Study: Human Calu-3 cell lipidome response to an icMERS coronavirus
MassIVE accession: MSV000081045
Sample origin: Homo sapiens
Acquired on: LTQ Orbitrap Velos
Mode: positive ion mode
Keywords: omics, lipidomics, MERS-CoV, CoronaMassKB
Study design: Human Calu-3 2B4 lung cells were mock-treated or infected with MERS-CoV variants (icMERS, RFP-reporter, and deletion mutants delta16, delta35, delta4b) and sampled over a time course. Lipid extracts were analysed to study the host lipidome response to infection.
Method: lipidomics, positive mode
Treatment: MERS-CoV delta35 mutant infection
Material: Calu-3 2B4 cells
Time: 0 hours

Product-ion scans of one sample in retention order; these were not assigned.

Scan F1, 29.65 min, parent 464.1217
455.2671[11%]; 453.3289[13%]; 447.2929[57%]; 446.3939[100%]; 445.4701[76%]; 429.4666[6%]; 428.5174[21%]; 421.1564[6%]; 419.3743[7%]; 418.3945[7%]; 408.4374[8%]; 406.4159[6%]; 404.4200[32%]; 401.6876[7%]; 391.2414[6%]; 389.4719[5%]; 379.0579[12%]; 364.3544[8%]; 357.4162[5%]; 335.3300[8%]; 328.7357[7%]; 321.2445[8%]; 308.3480[17%]; 306.3141[8%]; 282.1922[8%]; 265.2450[5%]; 263.2516[6%]; 237.2727[6%]; 233.2585[5%]; 217.0851[5%]; 209.1987[11%]; 197.1698[6%]; 195.1265[8%]; 183.1889[6%]; 167.1226[7%]; 135.0678[5%]

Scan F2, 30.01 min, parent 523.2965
505.3651[8%]; 401.2226[100%]; 325.1696[47%]; 309.2282[7%]; 221.0645[12%]; 193.0301[11%]; 116.9762[19%]

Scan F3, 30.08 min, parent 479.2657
470.0370[6%]; 462.3863[32%]; 461.4163[100%]; 460.4701[31%]; 444.3419[6%]; 443.4018[28%]; 438.2507[5%]; 437.2683[7%]; 436.2307[5%]; 422.3063[5%]; 421.3991[14%]; 420.3913[11%]; 419.2450[46%]; 417.3771[7%]; 405.3931[9%]; 395.0078[8%]; 394.0901[10%]; 388.4412[4%]; 361.3724[8%]; 359.3397[7%]; 339.2800[8%]; 337.2853[7%]; 335.3920[5%]; 323.3160[4%]; 253.2498[8%]; 251.1830[5%]; 213.1289[7%]; 193.0839[5%]; 165.0632[4%]; 123.0356[6%]

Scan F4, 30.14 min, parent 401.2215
392.8250[4%]; 383.3557[14%]; 346.1651[11%]; 345.2086[100%]

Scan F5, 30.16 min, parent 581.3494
570.8500[7%]; 564.6354[41%]; 563.4604[100%]; 562.4926[18%]; 554.6656[8%]; 553.2770[9%]; 551.5309[8%]; 545.6403[17%]; 539.2377[7%]; 538.3411[8%]; 537.2558[12%]; 526.3667[9%]; 525.3302[29%]; 524.3029[17%]; 523.4614[22%]; 522.5317[18%]; 521.4131[40%]; 520.4341[55%]; 519.4890[16%]; 500.2487[7%]; 498.3019[7%]; 497.1783[15%]; 496.1369[33%]; 469.3080[7%]; 424.7061[6%]; 423.3335[8%]; 409.4888[6%]; 394.7130[7%]; 386.2580[6%]; 353.2295[10%]; 335.1514[8%]; 320.6830[7%]; 281.2483[10%]; 255.2180[10%]; 184.0847[9%]; 125.0788[15%]

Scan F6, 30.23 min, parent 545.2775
528.5007[37%]; 527.4839[100%]; 526.5969[42%]; 517.6041[6%]; 510.4234[5%]; 509.3650[22%]; 503.7563[6%]; 501.8035[8%]; 500.8309[8%]; 489.5088[8%]; 488.0396[16%]; 487.1775[56%]; 485.4608[20%]; 469.4249[6%]; 463.1619[10%]; 460.0871[25%]; 458.2670[16%]; 457.2707[6%]; 456.4591[7%]; 452.1589[11%]; 445.3978[6%]; 432.3903[12%]; 431.3699[10%]; 427.1547[6%]; 405.4348[7%]; 387.4265[5%]; 363.0899[5%]; 323.2802[6%]; 311.3892[19%]

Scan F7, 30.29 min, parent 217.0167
199.0655[59%]; 175.9818[14%]; 175.0522[12%]; 174.0650[5%]; 173.0594[60%]; 171.0431[5%]; 161.1668[7%]; 157.9851[10%]; 157.0655[100%]; 155.9657[5%]; 154.9938[58%]; 115.0074[12%]; 90.0175[4%]

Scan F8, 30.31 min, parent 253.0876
236.2373[8%]; 235.1546[100%]; 217.2381[9%]; 210.9633[54%]; 208.1205[4%]; 197.0906[7%]; 196.0943[21%]; 195.0410[43%]; 193.0814[36%]; 179.0844[6%]; 178.1065[4%]; 177.0876[12%]; 169.1354[6%]; 165.0739[5%]; 151.1384[6%]; 137.0644[5%]; 59.0390[23%]

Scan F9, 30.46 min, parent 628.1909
611.5434[19%]; 610.5884[32%]; 609.7481[16%]; 593.1129[41%]; 591.6561[5%]; 585.1896[6%]; 583.6727[8%]; 571.2026[6%]; 569.3283[12%]; 568.3845[16%]; 567.3967[8%]; 543.8115[6%]; 542.9835[7%]; 516.3658[6%]; 453.1076[6%]; 445.1436[44%]; 428.9882[6%]; 415.2035[5%]; 383.2546[5%]; 371.0443[100%]; 355.1532[19%]; 342.3365[8%]; 341.2628[41%]; 223.0326[32%]; 207.0490[5%]

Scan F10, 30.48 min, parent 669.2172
652.4677[70%]; 651.5441[100%]; 650.7493[13%]; 647.6376[14%]; 639.9335[16%]; 633.1491[14%]; 625.6478[12%]; 624.6881[13%]; 611.6149[39%]; 610.9378[18%]; 610.2635[15%]; 609.4338[97%]; 608.5419[32%]; 585.0449[20%]; 584.1138[32%]; 583.1506[11%]; 581.4713[16%]; 571.5928[34%]; 556.5577[17%]; 549.3689[23%]; 545.5562[10%]; 544.8267[11%]; 539.2388[14%]; 537.4214[15%]; 524.4449[23%]; 512.3494[14%]; 507.0767[13%]; 493.3740[11%]; 481.3192[30%]; 470.3489[13%]; 427.4515[11%]; 411.2592[27%]; 403.3960[14%]; 396.4585[14%]; 329.1718[13%]; 295.3524[68%]

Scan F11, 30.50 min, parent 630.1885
613.5677[70%]; 612.5377[100%]; 611.8085[20%]; 595.2443[40%]; 588.4023[19%]; 586.9083[26%]; 586.1022[11%]; 572.7155[20%]; 571.6381[30%]; 570.4227[35%]; 569.6224[17%]; 568.4661[11%]; 567.2892[11%]; 559.4152[18%]; 545.7587[13%]; 544.8032[37%]; 543.5475[22%]; 525.4809[11%]; 518.8828[10%]; 517.5068[11%]; 506.1406[9%]; 472.4332[9%]; 465.2435[8%]; 447.1967[29%]; 446.2289[12%]; 445.2134[9%]; 443.3956[12%]; 439.4886[8%]; 431.4686[24%]; 373.1516[61%]; 372.3708[17%]; 371.3100[21%]; 345.3264[12%]; 341.3127[15%]; 225.1287[13%]; 223.0566[22%]

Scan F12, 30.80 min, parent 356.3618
339.2581[25%]; 338.2773[100%]; 314.0738[7%]; 311.9568[5%]; 310.2824[10%]; 297.1904[7%]; 296.2126[17%]; 295.2786[16%]; 286.0529[5%]; 285.0840[10%]; 268.9687[14%]; 267.9453[21%]; 266.9911[16%]; 100.0084[5%]

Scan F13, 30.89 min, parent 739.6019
723.5256[40%]; 722.4532[49%]; 721.6720[100%]; 710.1794[32%]; 709.2971[56%]; 704.6566[35%]; 703.4901[16%]; 695.5067[19%]; 681.7361[34%]; 681.1142[44%]; 679.8754[47%]; 677.8798[20%]; 665.6307[18%]; 659.7404[13%]; 655.5789[20%]; 654.8743[34%]; 653.8424[18%]; 648.2765[15%]; 642.7548[17%]; 641.5954[52%]; 635.8670[20%]; 626.3538[16%]; 578.7210[16%]; 574.5760[18%]; 509.8544[16%]; 489.4166[13%]; 483.5065[14%]; 475.0773[13%]; 458.5057[13%]; 455.1308[20%]; 433.2202[13%]; 385.3889[13%]; 381.0900[42%]; 359.3624[16%]; 350.2996[13%]; 334.3898[14%]

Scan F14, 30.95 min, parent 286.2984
269.2602[33%]; 268.2873[100%]; 244.2314[10%]; 230.2203[7%]; 226.0695[7%]; 177.2276[6%]; 129.0018[6%]; 110.0924[5%]; 104.9529[5%]; 97.0762[5%]

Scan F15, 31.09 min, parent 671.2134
662.7218[22%]; 657.8051[11%]; 654.1907[34%]; 653.3669[100%]; 639.5474[9%]; 635.7618[10%]; 628.5807[15%]; 627.0911[8%]; 623.2158[9%]; 613.8860[12%]; 612.7160[35%]; 611.4782[17%]; 610.7991[30%]; 608.9498[16%]; 597.5693[16%]; 595.6171[38%]; 594.5837[14%]; 590.1010[16%]; 586.5096[9%]; 585.6949[10%]; 583.4034[12%]; 581.5176[11%]; 573.6703[30%]; 551.6293[18%]; 477.0689[10%]; 444.4143[12%]; 443.1989[10%]; 407.4297[9%]; 386.7520[14%]; 366.9905[13%]; 365.1318[17%]; 329.2951[10%]; 312.3492[11%]; 311.2913[9%]; 286.2751[36%]; 285.1617[9%]

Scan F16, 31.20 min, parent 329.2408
329.2420[100%]; 312.2371[7%]; 311.1433[32%]; 299.3258[11%]; 298.3391[22%]; 293.1206[2%]; 273.1790[2%]; 269.9506[2%]; 269.3117[4%]; 267.2851[1%]; 255.1496[17%]; 252.9532[32%]; 251.0076[18%]; 247.0645[2%]; 245.0708[2%]; 244.0732[1%]; 241.1149[2%]; 239.1135[2%]; 231.1199[2%]; 209.0302[8%]; 205.1649[2%]; 196.9852[9%]; 195.0956[3%]; 191.0934[2%]; 189.1336[4%]; 187.1022[3%]; 183.0869[4%]; 180.9995[4%]; 176.9609[2%]; 174.8735[6%]; 165.1382[2%]; 137.0079[5%]; 133.0110[1%]; 113.0742[1%]; 98.9591[2%]

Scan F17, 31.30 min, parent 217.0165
199.1179[54%]; 198.1186[14%]; 189.1877[5%]; 176.0061[18%]; 175.0638[23%]; 173.0318[58%]; 161.1234[10%]; 157.0930[100%]; 155.0233[48%]; 149.0275[5%]; 115.0700[9%]; 114.0962[12%]

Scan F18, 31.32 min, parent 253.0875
236.2082[21%]; 235.1212[100%]; 225.1760[5%]; 217.2134[15%]; 211.0174[56%]; 210.1895[4%]; 197.0950[8%]; 196.1950[13%]; 194.9786[82%]; 192.9508[47%]; 179.1498[7%]; 178.1962[8%]; 177.0731[7%]; 175.0756[8%]; 169.0434[12%]; 165.1951[6%]; 150.9861[11%]; 138.0397[11%]; 124.9833[5%]; 59.0358[36%]

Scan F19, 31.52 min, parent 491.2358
491.2387[24%]; 489.2215[20%]; 487.2088[7%]; 379.1918[9%]; 378.1878[6%]; 224.9780[100%]; 223.9776[16%]; 208.9823[4%]; 206.9763[9%]; 184.9869[9%]; 184.8883[23%]; 184.0726[6%]; 169.0252[4%]; 164.9207[4%]; 142.9379[4%]; 124.9993[5%]

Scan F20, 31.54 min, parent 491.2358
489.3452[16%]; 474.4478[16%]; 473.4410[77%]; 472.4702[11%]; 459.5287[5%]; 455.3565[6%]; 449.3703[5%]; 447.4464[5%]; 435.2994[100%]; 434.3747[31%]; 433.4304[20%]; 432.4979[6%]; 431.2815[29%]; 417.3828[5%]; 409.2880[4%]; 407.1971[8%]; 403.1956[13%]; 391.3321[5%]; 389.3142[8%]; 379.3246[7%]; 375.4477[8%]; 371.4011[4%]; 329.2977[11%]; 319.3875[5%]; 297.2460[5%]; 206.9330[26%]; 184.8569[20%]; 169.0393[6%]; 164.9053[6%]

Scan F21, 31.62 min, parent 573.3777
564.7559[8%]; 556.4252[32%]; 555.4736[100%]; 554.5315[37%]; 544.4534[9%]; 543.0035[10%]; 529.2912[38%]; 517.4186[9%]; 515.3229[39%]; 513.9934[10%]; 513.2551[48%]; 499.5513[12%]; 497.4294[14%]; 489.0458[8%]; 488.1905[13%]; 485.4664[31%]; 455.4367[8%]; 452.4269[10%]; 445.4372[6%]; 443.3384[9%]; 425.2535[8%]; 383.3017[11%]; 379.3519[10%]; 369.1808[13%]; 367.0901[6%]; 361.0424[9%]; 359.3716[7%]; 313.1178[8%]; 311.1277[7%]; 297.2404[6%]; 271.2453[9%]; 267.0075[20%]; 264.9836[7%]; 261.1558[7%]; 205.0455[7%]; 191.8057[7%]

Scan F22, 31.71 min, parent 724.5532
707.6112[12%]; 706.5551[11%]; 666.6196[13%]; 665.6000[6%]; 627.6829[9%]; 600.6200[6%]; 364.3025[8%]; 228.2242[5%]; 227.1576[100%]; 200.0343[4%]; 199.1022[79%]

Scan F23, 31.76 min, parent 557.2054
540.1904[100%]; 539.5096[29%]; 538.5353[11%]; 472.2740[4%]; 357.2857[8%]; 339.9836[18%]; 183.0809[19%]

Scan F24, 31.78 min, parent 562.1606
545.5346[9%]; 544.5200[60%]; 543.5140[37%]; 527.4482[4%]; 526.5836[5%]; 525.6277[5%]; 518.5085[6%]; 517.4218[16%]; 516.4355[27%]; 515.5480[5%]; 504.4480[10%]; 503.4558[6%]; 502.4726[22%]; 501.4684[18%]; 499.5812[7%]; 488.4727[5%]; 474.4822[5%]; 445.5254[6%]; 432.3217[4%]; 421.4881[8%]; 362.3390[25%]; 361.3067[100%]; 311.2992[4%]; 270.3342[6%]

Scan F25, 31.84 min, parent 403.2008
385.2924[11%]; 347.1097[100%]; 291.1090[4%]; 283.2330[6%]

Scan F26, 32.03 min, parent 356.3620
339.2596[40%]; 338.3085[100%]; 328.2610[5%]; 326.3889[15%]; 324.3263[8%]; 321.3470[10%]; 314.1992[10%]; 312.2996[6%]; 311.3454[7%]; 300.3444[14%]; 297.1748[8%]; 296.2342[27%]; 282.3003[16%]; 266.2581[5%]; 265.1291[4%]; 197.1223[5%]

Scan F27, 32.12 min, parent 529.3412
529.3412[29%]; 473.2799[95%]; 417.2177[100%]; 361.1558[8%]; 267.1134[20%]; 211.0511[8%]

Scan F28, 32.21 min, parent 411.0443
368.3863[5%]; 329.2413[33%]; 217.0170[100%]; 128.9528[6%]

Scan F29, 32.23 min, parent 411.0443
393.3907[52%]; 375.4005[5%]; 366.9094[4%]; 365.4223[4%]; 355.3053[6%]; 353.4156[5%]; 352.3791[4%]; 351.3898[15%]; 329.2964[49%]; 327.1131[4%]; 216.9625[100%]

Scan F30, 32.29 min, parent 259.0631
242.1647[42%]; 241.1737[100%]; 240.3036[9%]; 231.1558[10%]; 229.0273[18%]; 224.2029[10%]; 217.9778[14%]; 217.0017[42%]; 213.1950[7%]; 203.8416[5%]; 203.1574[47%]; 201.0317[13%]; 199.1212[35%]; 189.1528[23%]; 177.1282[7%]; 175.0327[9%]; 161.0813[6%]; 156.9747[9%]; 150.9832[9%]; 147.1118[4%]; 137.1088[4%]; 135.0866[12%]; 121.1143[16%]; 119.9923[8%]; 113.0004[5%]; 111.1143[4%]; 90.0872[4%]; 81.0138[6%]

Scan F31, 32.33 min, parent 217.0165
200.1877[6%]; 199.1480[74%]; 189.1294[10%]; 175.9281[19%]; 174.9816[20%]; 172.9664[83%]; 160.9825[6%]; 157.9264[16%]; 157.0180[100%]; 156.1282[5%]; 155.0642[81%]; 128.9881[10%]; 115.0465[4%]; 114.1172[4%]; 111.0789[13%]

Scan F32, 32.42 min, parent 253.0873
236.2017[16%]; 235.1692[100%]; 217.2076[15%]; 210.9779[60%]; 207.2306[11%]; 197.0942[8%]; 196.1775[20%]; 194.9438[38%]; 192.9875[45%]; 178.0779[6%]; 174.9073[6%]; 169.0509[9%]; 165.1725[5%]; 153.1300[7%]; 151.0212[5%]; 138.1162[6%]; 137.0881[5%]; 129.0048[4%]; 111.0842[4%]; 59.0457[15%]

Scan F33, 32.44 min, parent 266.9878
250.1320[6%]; 249.2261[100%]; 248.2820[27%]; 239.0468[5%]; 231.2205[13%]; 225.2096[6%]; 221.2708[10%]; 211.1271[9%]; 208.9087[19%]; 207.2096[11%]; 203.0919[4%]; 169.0939[13%]; 165.1183[7%]; 151.1375[10%]; 123.0547[11%]

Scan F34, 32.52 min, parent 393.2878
376.2042[7%]; 375.2073[40%]; 351.4188[4%]; 349.3354[5%]; 335.3035[11%]; 281.1060[100%]; 280.0952[77%]; 279.1663[19%]; 263.1649[11%]; 262.0883[13%]; 261.0049[6%]; 168.9416[14%]; 167.9713[20%]; 166.9489[19%]; 150.9252[58%]; 149.9375[94%]; 148.9268[97%]; 114.1065[23%]; 113.0312[32%]; 71.0375[15%]

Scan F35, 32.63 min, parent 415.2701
415.2709[90%]; 303.1457[14%]; 302.1433[100%]; 301.1400[49%]; 190.0185[9%]; 189.0153[16%]; 172.0081[4%]; 171.0048[9%]

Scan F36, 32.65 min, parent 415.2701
397.4312[6%]; 303.1701[22%]; 302.1537[100%]; 301.1373[43%]; 188.9866[5%]

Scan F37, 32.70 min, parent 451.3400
434.4064[29%]; 433.3864[100%]; 432.7278[9%]; 415.4523[11%]; 396.3762[5%]; 393.3622[9%]; 392.3304[6%]; 391.3871[26%]; 369.3629[6%]; 349.1997[8%]; 337.2631[5%]; 333.2828[5%]; 328.9796[4%]; 307.3669[5%]; 265.2209[4%]; 162.9656[5%]; 155.0589[7%]; 151.0296[7%]; 137.0657[5%]; 125.1224[5%]

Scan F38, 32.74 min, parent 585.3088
576.7752[16%]; 572.2300[4%]; 568.4477[21%]; 567.3990[100%]; 566.5610[6%]; 557.2966[7%]; 555.2613[15%]; 549.5373[20%]; 548.0295[4%]; 540.9960[9%]; 539.4273[11%]; 529.3663[16%]; 527.4086[7%]; 526.2328[7%]; 525.2986[10%]; 511.3663[10%]; 504.3512[6%]; 503.3832[8%]; 500.7870[15%]; 499.3831[11%]; 497.4788[7%]; 496.4843[5%]; 482.2858[5%]; 479.4876[6%]; 455.3759[13%]; 419.3653[10%]; 413.4047[24%]; 412.2632[6%]; 395.1081[8%]; 385.2549[4%]; 377.4319[5%]; 339.3569[6%]; 327.1842[7%]; 239.1887[4%]; 207.1466[4%]; 194.8963[73%]

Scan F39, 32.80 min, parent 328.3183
328.3167[100%]; 311.2417[7%]; 310.2722[41%]; 298.2718[100%]; 268.1665[4%]; 254.3126[4%]; 252.9759[4%]; 251.0186[6%]; 240.2370[6%]; 71.9861[5%]

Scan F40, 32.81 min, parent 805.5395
707.7355[5%]; 606.5504[73%]; 605.5509[7%]; 538.3223[6%]; 466.0367[5%]; 415.2709[65%]; 414.2673[100%]; 413.2647[64%]; 405.3590[4%]; 397.0664[4%]; 302.1460[8%]; 184.0727[28%]; 128.9531[4%]; 102.0543[5%]
